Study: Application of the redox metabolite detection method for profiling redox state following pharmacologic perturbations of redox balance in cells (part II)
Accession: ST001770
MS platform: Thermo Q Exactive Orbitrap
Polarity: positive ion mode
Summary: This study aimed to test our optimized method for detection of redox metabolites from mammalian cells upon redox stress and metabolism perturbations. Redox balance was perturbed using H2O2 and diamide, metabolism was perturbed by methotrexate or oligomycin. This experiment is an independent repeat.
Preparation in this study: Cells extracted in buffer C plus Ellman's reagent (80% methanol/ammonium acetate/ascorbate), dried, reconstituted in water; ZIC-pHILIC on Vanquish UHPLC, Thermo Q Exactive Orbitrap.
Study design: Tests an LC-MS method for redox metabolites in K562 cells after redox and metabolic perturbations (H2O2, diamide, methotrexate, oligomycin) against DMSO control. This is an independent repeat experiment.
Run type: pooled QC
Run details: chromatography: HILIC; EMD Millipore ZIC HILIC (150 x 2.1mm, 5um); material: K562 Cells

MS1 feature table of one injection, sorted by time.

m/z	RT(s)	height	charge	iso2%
261.037	648	7.8e5	-	-
181.071	648	5.2e5	-	-
184.064	648	4.8e5	-	-
120.066	648	4.1e5	-	-
741.904	648	3.1e5	-	-
226.128	648	2.9e5	-	-
389.132	648	2.7e5	-	-
133.061	648	2.4e5	-	-
747.908	648	2.0e5	-	-
127.039	648	1.7e5	-	-
210.061	648	1.7e5	-	-
212.084	648	1.7e5	-	-
854.120	648	1.5e5	-	-
119.086	648	1.5e5	-	-
138.103	648	1.4e5	-	-
184.139	648	1.2e5	-	-
112.051	648	1.2e5	-	-
667.121	648	1.2e5	-	-
150.055	648	1.0e5	-	-
156.042	648	9.6e4	-	-
295.150	648	9.3e4	-	-
308.091	648	9.2e4	-	-
190.035	648	9.0e4	-	-
786.599	648	8.6e4	-	-
280.104	648	7.7e4	-	-
163.060	648	7.5e4	-	-
253.180	648	7.0e4	-	-
414.971	648	6.8e4	-	-
447.067	650	8.4e5	1	-
360.140	650	6.9e5	1	-
104.071	650	6.8e5	-	-
324.059	650	4.1e5	-	-
137.065	650	3.9e5	-	-
247.047	650	2.4e5	-	-
260.044	650	2.3e5	-	-
225.016	650	2.1e5	-	-
772.485	650	1.9e5	-	-
244.066	650	1.8e5	-	-
768.031	650	1.7e5	-	-
322.113	650	1.3e5	-	-
313.175	650	1.2e5	-	-
808.012	650	1.1e5	-	-
783.475	650	1.1e5	-	-
277.055	650	8.6e4	-	-
790.006	650	8.4e4	-	-
304.161	650	7.4e4	-	-
119.035	650	7.3e4	-	-
719.089	650	6.8e4	-	-
756.876	650	6.5e4	-	-
935.030	650	6.3e4	-	-
273.037	652	1.0e6	1	-
397.165	652	1.0e6	1	-
338.341	652	4.9e5	-	-
545.949	652	3.7e5	-	-
396.091	652	2.6e5	-	-
726.012	652	2.0e5	-	-
368.063	652	1.7e5	-	-
137.059	652	1.7e5	-	-
367.005	652	1.6e5	-	-
643.926	652	1.6e5	-	-
586.976	652	1.6e5	-	-
237.016	652	1.3e5	-	-
658.902	652	1.2e5	-	-
212.104	652	1.2e5	-	-
127.000	652	6.3e4	-	-
399.347	652	6.1e4	-	-
148.080	652	5.4e4	-	-
546.999	654	4.2e5	1	-
508.033	654	4.0e5	-	-
560.925	654	3.9e5	-	-
184.082	654	3.8e5	-	-
184.065	654	3.3e5	-	-
184.066	654	2.6e5	-	-
214.099	654	1.8e5	-	-
553.061	654	1.7e5	-	-
313.029	654	1.6e5	-	-
601.952	654	1.5e5	-	-
259.092	654	1.5e5	-	-
219.005	654	1.4e5	-	-
508.053	654	1.1e5	-	-
100.076	654	9.2e4	-	-
89.060	654	6.8e4	-	-
123.117	654	5.9e4	-	-
794.059	657	2.5e5	-	-
346.125	657	1.2e5	-	-
291.047	657	9.9e4	-	-
276.155	657	8.4e4	-	-
281.099	657	7.9e4	-	-
450.019	657	7.5e4	-	-
90.091	657	6.6e4	-	-
139.018	657	5.2e4	-	-
337.171	659	1.0e6	1	-
205.082	659	3.6e5	-	-
336.105	659	1.8e5	-	-
266.088	659	9.5e4	-	-
816.033	659	7.6e4	-	-
155.107	659	7.1e4	-	-
268.104	659	6.5e4	-	-
788.613	659	5.5e4	-	-
144.138	659	5.5e4	-	-
212.085	661	1.4e5	-	-
253.180	661	6.4e4	-	-
344.085	661	6.3e4	-	-
194.066	661	5.1e4	-	-
158.081	661	4.9e4	-	-
912.004	663	2.8e5	-	-
97.029	663	2.3e5	-	-
309.045	663	1.9e5	-	-
298.114	663	1.8e5	-	-
853.118	663	8.7e4	-	-
359.085	663	8.1e4	-	-
195.977	663	7.7e4	-	-
169.122	663	6.4e4	-	-
186.016	663	5.7e4	-	-
177.113	663	5.2e4	-	-
176.038	665	5.8e5	-	-
567.062	665	5.4e5	-	-
809.011	665	3.6e5	1	-
274.014	665	2.2e5	-	-
274.971	665	9.9e4	-	-
360.150	665	8.4e4	-	-
178.950	665	8.3e4	-	-
307.032	665	8.0e4	-	-
101.060	665	6.0e4	-	-
102.091	665	5.5e4	-	-
388.181	665	5.2e4	-	-
426.991	667	2.4e5	-	-
254.087	667	1.7e5	-	-
612.119	667	9.3e4	-	-
319.113	667	9.2e4	-	-
502.987	667	8.2e4	-	-
292.982	667	7.8e4	-	-
125.090	667	7.5e4	-	-
200.184	667	7.4e4	-	-
737.994	667	6.0e4	-	-
332.331	667	5.2e4	-	-
239.128	667	4.9e4	-	-
191.066	670	5.9e5	-	-
611.025	670	2.5e5	1	-
231.011	670	2.3e5	-	-
226.056	670	2.2e5	-	-
184.066	670	1.6e5	-	-
212.087	670	1.4e5	-	-
366.096	670	1.1e5	-	-
366.116	670	1.0e5	-	-
464.373	670	8.7e4	-	-
434.334	670	8.7e4	-	-
319.161	670	7.2e4	-	-
313.112	670	7.1e4	-	-
227.175	670	6.9e4	-	-
376.060	670	6.4e4	-	-
400.244	670	6.1e4	-	-
219.195	670	5.6e4	-	-
117.091	670	5.1e4	-	-
611.183	670	5.0e4	-	-
144.175	670	4.9e4	-	-
303.047	672	9.9e5	1	-
300.107	672	7.7e5	1	-
744.082	672	5.3e5	1	-
538.084	672	3.1e5	-	-
138.055	672	2.4e5	-	-
372.545	672	2.3e5	-	-
343.040	672	2.2e5	-	-
364.065	672	1.8e5	-	-
282.097	672	1.6e5	-	-
285.200	672	1.3e5	-	-
358.233	672	1.0e5	-	-
321.058	672	9.8e4	-	-
253.103	672	7.5e4	-	-
551.969	672	6.7e4	-	-
210.197	672	6.7e4	-	-
447.347	672	6.5e4	-	-
237.108	672	6.3e4	-	-
192.138	672	5.6e4	-	-
474.379	672	5.3e4	-	-
188.176	674	8.8e5	1	-
190.107	674	4.6e5	-	-
414.006	674	4.4e5	-	-
226.180	674	1.8e5	-	-
428.275	674	1.4e5	-	-
665.039	674	1.0e5	-	-
334.124	674	8.8e4	-	-
172.060	674	8.8e4	-	-
309.165	674	7.6e4	-	-
79.021	674	7.3e4	-	-
154.086	674	6.9e4	-	-
126.055	674	6.4e4	-	-
280.105	674	6.3e4	-	-
324.217	674	5.6e4	-	-
90.055	674	5.6e4	-	-
282.221	674	5.3e4	-	-
399.250	674	5.2e4	-	-
193.134	674	5.1e4	-	-
123.055	676	4.8e5	-	-
448.363	676	1.3e5	-	-
130.086	676	9.2e4	-	-
332.005	676	9.1e4	-	-
384.403	676	7.2e4	-	-
538.164	676	6.8e4	-	-
86.096	676	6.4e4	-	-
131.053	676	6.3e4	-	-
172.133	676	6.2e4	-	-
194.066	676	6.0e4	-	-
250.188	676	5.7e4	-	-
103.956	676	5.2e4	-	-
127.039	678	9.8e5	1	-
261.037	678	8.5e5	1	-
207.005	678	5.4e5	-	-
278.063	678	4.9e5	-	-
177.051	678	3.9e5	-	-
521.067	678	2.7e5	-	-
287.087	678	2.7e5	-	-
298.052	678	2.3e5	-	-
333.058	678	2.3e5	-	-
431.102	678	2.2e5	-	-
233.124	678	1.7e5	-	-
543.049	678	1.6e5	-	-
134.045	678	1.6e5	-	-
483.014	678	1.4e5	-	-
378.187	678	1.2e5	-	-
790.007	678	1.0e5	-	-
488.164	678	1.0e5	-	-
768.032	678	9.7e4	-	-
193.143	678	9.2e4	-	-
88.039	678	8.6e4	-	-
475.203	678	8.2e4	-	-
485.010	678	7.2e4	-	-
269.077	678	7.1e4	-	-
90.091	678	6.7e4	-	-
109.028	678	6.6e4	-	-
618.449	678	5.5e4	-	-
139.112	678	5.4e4	-	-
731.087	678	4.9e4	-	-
243.026	680	9.4e5	1	-
631.170	680	4.0e5	1	-
408.161	680	3.3e5	1	-
343.053	680	1.7e5	-	-
587.110	680	1.5e5	-	-
471.059	680	1.2e5	-	-
199.033	680	1.2e5	-	-
402.977	680	1.1e5	-	-
158.045	680	1.1e5	-	-
305.001	680	1.0e5	-	-
373.049	680	7.4e4	-	-
221.149	680	7.0e4	-	-
131.162	680	5.7e4	-	-
117.091	680	5.3e4	-	-
759.221	680	5.3e4	-	-
174.128	680	5.3e4	-	-
484.276	683	7.6e5	1	-
706.082	683	1.1e5	-	-
362.119	683	9.2e4	-	-
351.068	683	6.7e4	-	-
102.091	683	5.4e4	-	-
370.073	685	4.5e5	-	-
140.995	685	2.8e5	-	-
243.073	685	1.8e5	-	-
260.053	685	8.3e4	-	-
617.697	685	8.1e4	-	-
426.007	685	7.1e4	-	-
391.044	685	6.5e4	-	-
203.140	685	6.1e4	-	-
746.098	687	7.6e5	1	-
187.000	687	7.4e5	-	-
442.147	687	6.8e5	1	-
208.982	687	3.2e5	-	-
404.025	687	2.6e5	-	-
290.145	687	2.2e5	-	-
617.948	687	2.2e5	-	-
295.093	687	1.7e5	-	-
768.079	687	1.2e5	-	-
204.147	687	1.1e5	-	-
706.369	687	1.1e5	-	-
184.181	687	9.6e4	-	-
373.552	687	9.5e4	-	-
126.055	687	8.0e4	-	-
204.027	687	6.2e4	-	-
233.175	687	6.1e4	-	-
74.060	687	6.0e4	-	-
139.017	687	5.3e4	-	-
102.128	687	5.0e4	-	-
304.161	689	2.8e5	-	-
336.140	689	8.3e4	-	-
237.108	689	5.5e4	-	-
368.064	689	5.2e4	-	-
230.964	691	1.2e5	-	-
464.129	691	1.1e5	-	-
263.087	691	1.1e5	-	-
181.008	691	9.6e4	-	-
276.155	691	7.4e4	-	-
265.056	691	5.2e4	-	-
645.131	693	3.0e5	1	-
323.069	693	1.4e5	-	-
618.450	693	7.2e4	-	-
275.934	693	6.1e4	-	-
198.128	693	6.0e4	-	-
139.018	693	5.2e4	-	-
142.948	696	4.9e5	-	-
618.073	696	2.5e5	-	-
383.399	696	2.1e5	-	-
228.196	696	1.5e5	-	-
529.988	696	1.1e5	-	-
416.873	696	7.5e4	-	-
414.884	696	6.7e4	-	-
436.866	696	6.5e4	-	-
667.113	696	5.4e4	-	-
436.342	696	5.4e4	-	-
240.925	696	5.1e4	-	-
183.102	696	5.0e4	-	-
467.997	698	2.3e5	-	-
262.907	698	2.0e5	-	-
192.050	698	1.8e5	-	-
618.199	698	1.8e5	-	-
706.225	698	1.5e5	-	-
151.096	698	1.4e5	-	-
431.384	698	1.1e5	-	-
164.930	698	1.0e5	-	-
438.854	698	9.5e4	-	-
251.185	698	9.5e4	-	-
460.837	698	8.1e4	-	-
489.965	698	7.3e4	-	-
149.060	698	7.3e4	-	-
262.139	698	7.1e4	-	-
380.858	698	6.4e4	-	-
167.107	698	6.2e4	-	-
210.197	698	6.1e4	-	-
376.060	698	5.8e4	-	-
238.180	698	5.8e4	-	-
180.087	698	5.8e4	-	-
458.848	698	5.1e4	-	-
357.933	698	4.9e4	-	-
705.939	700	1.4e5	-	-
340.081	700	1.3e5	-	-
618.324	700	1.1e5	-	-
280.162	700	7.1e4	-	-
177.958	700	6.1e4	-	-
166.107	700	5.8e4	-	-
382.865	700	5.5e4	-	-
207.159	700	5.4e4	-	-
234.077	702	2.1e5	-	-
201.984	702	2.0e5	-	-
706.083	702	1.3e5	-	-
206.055	702	1.1e5	-	-
82.014	702	6.1e4	-	-
287.221	702	5.8e4	-	-
253.180	702	5.6e4	-	-
205.155	704	7.5e5	1	-
617.823	704	1.8e5	-	-
212.953	704	1.5e5	-	-
309.165	704	9.6e4	-	-
173.103	704	6.4e4	-	-
158.081	704	5.4e4	-	-
168.990	707	3.3e5	-	-
238.038	707	2.6e5	-	-
657.123	707	1.9e5	-	-
150.979	707	1.8e5	-	-
190.972	707	1.6e5	-	-
749.081	707	6.0e4	-	-
153.091	707	5.7e4	-	-
454.097	709	3.2e5	1	-
619.167	709	1.5e5	-	-
669.079	709	1.3e5	-	-
484.117	709	9.4e4	-	-
164.128	709	8.2e4	-	-
735.094	709	6.0e4	-	-
590.090	711	2.6e5	1	-
147.113	711	1.6e5	-	-
466.013	711	6.3e4	-	-
248.076	711	5.9e4	-	-
310.086	711	5.4e4	-	-
308.081	712	2.2e5	2	-
277.103	713	6.8e5	1	-
444.031	713	5.6e5	-	-
259.092	713	2.0e5	-	-
257.153	713	1.4e5	-	-
339.345	713	1.4e5	-	-
702.898	713	1.2e5	-	-
308.091	713	9.5e4	-	-
125.071	713	7.6e4	-	-
710.649	713	7.4e4	-	-
300.201	713	6.3e4	-	-
606.921	713	6.3e4	-	-
144.066	713	5.8e4	-	-
227.175	713	5.5e4	-	-
103.956	713	5.3e4	-	-
284.197	715	7.3e5	-	-
499.003	715	1.9e5	-	-
319.077	715	1.7e5	-	-
626.903	715	1.6e5	-	-
322.077	715	1.2e5	-	-
97.027	715	8.2e4	-	-
265.180	715	5.7e4	-	-
225.196	715	5.5e4	-	-
102.055	715	5.1e4	-	-
759.221	715	5.0e4	-	-
547.972	717	8.5e5	1	16
604.922	717	4.1e5	1	-
524.956	717	4.1e5	1	15
563.949	717	2.9e5	-	-
262.050	717	2.4e5	-	-
